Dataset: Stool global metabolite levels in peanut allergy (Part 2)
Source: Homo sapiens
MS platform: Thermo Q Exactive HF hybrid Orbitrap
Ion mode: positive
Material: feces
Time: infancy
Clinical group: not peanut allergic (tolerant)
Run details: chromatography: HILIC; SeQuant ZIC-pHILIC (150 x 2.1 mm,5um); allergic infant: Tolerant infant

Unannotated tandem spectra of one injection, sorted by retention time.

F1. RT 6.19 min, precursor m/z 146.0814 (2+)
70.6928 (84)
72.0815 (125)
77.9379 (95)
78.6927 (102)
78.7354 (95)
82.0656 (183)
82.1658 (109)
82.2216 (94)
82.2266 (124)
83.0500 (109)
85.9004 (91)
85.9216 (94)
85.9678 (86)
86.0046 (94)
86.0604 (397)
86.3570 (95)
100.0763 (999)
114.6262 (88)
128.0714 (599)
132.3754 (88)
146.0811 (641)
159.0560 (110)

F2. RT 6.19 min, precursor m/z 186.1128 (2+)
70.0660 (37)
82.0658 (280)
98.0607 (22)
100.0762 (39)
128.0708 (999)
138.0548 (36)
140.0708 (22)
144.0656 (67)
168.0655 (136)
186.1107 (103)

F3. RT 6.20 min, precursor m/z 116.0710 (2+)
55.0187 (117)
55.0551 (37)
58.9356 (28)
64.4153 (22)
70.0659 (581)
74.0605 (30)
74.7516 (26)
74.7956 (24)
74.8352 (23)
77.9429 (31)
78.0316 (24)
78.0368 (30)
78.0830 (33)
81.4975 (25)
81.5378 (25)
81.5695 (31)
81.5820 (27)
85.2915 (24)
85.4118 (22)
86.3646 (22)
98.0605 (271)
116.0709 (999)

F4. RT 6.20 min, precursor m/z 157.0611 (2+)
68.0502 (138)
96.0450 (137)
114.0554 (116)
116.0708 (29)
139.0503 (999)
157.0597 (63)

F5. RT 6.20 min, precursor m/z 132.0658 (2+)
57.0344 (178)
75.4378 (111)
75.4560 (91)
76.0401 (999)
77.9449 (122)
78.7362 (104)
78.7546 (119)
78.7691 (115)
78.7785 (116)
82.2547 (101)
82.2699 (90)
82.3107 (87)
82.3669 (99)
86.0373 (114)
86.0968 (835)
86.1263 (98)
86.1637 (90)
86.3644 (112)
90.2212 (89)
99.3674 (89)
135.9956 (90)
152.7880 (129)

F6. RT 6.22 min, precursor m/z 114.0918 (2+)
68.0503 (96)
69.0706 (46)
70.0665 (12)
70.6991 (12)
72.8632 (12)
75.9498 (15)
75.9816 (15)
75.9993 (11)
76.0752 (13)
79.0549 (91)
79.2843 (16)
79.3182 (12)
79.3233 (16)
79.3486 (12)
82.8800 (11)
95.1387 (13)
95.1723 (12)
96.0812 (69)
104.9755 (12)
114.0917 (999)
132.2173 (12)
132.2292 (13)

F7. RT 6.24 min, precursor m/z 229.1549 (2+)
69.0707 (45)
70.0659 (345)
86.0971 (595)
116.0710 (999)
229.1550 (319)

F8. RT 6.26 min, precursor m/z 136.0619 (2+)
94.0406 (14)
109.0512 (8)
119.0355 (103)
136.0619 (999)

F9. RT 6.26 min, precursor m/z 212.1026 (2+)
58.0660 (206)
59.0500 (36)
72.0815 (139)
83.0610 (146)
88.0763 (50)
90.0920 (134)
93.0451 (76)
95.0609 (49)
110.0717 (999)
123.0110 (132)
156.0769 (535)
166.0976 (422)
168.0684 (54)
194.0932 (122)

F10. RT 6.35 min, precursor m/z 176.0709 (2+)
70.0659 (207)
71.0499 (180)
74.0610 (24)
88.0764 (105)
103.0543 (53)
116.0712 (31)
120.0661 (25)
130.0654 (999)
130.0864 (458)
130.1228 (107)
134.0813 (130)
158.0818 (28)
176.0713 (141)

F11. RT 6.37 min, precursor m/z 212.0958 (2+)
57.0343 (14)
58.0660 (56)
72.0815 (37)
83.0610 (54)
88.0762 (15)
90.0920 (30)
93.0452 (36)
95.0608 (29)
110.0717 (494)
123.0115 (33)
156.0768 (269)
166.0976 (201)
194.0929 (63)
212.0953 (999)

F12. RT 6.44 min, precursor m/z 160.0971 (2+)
56.0505 (32)
72.0817 (29)
100.0762 (999)
114.0377 (40)
114.0920 (31)
160.0971 (171)
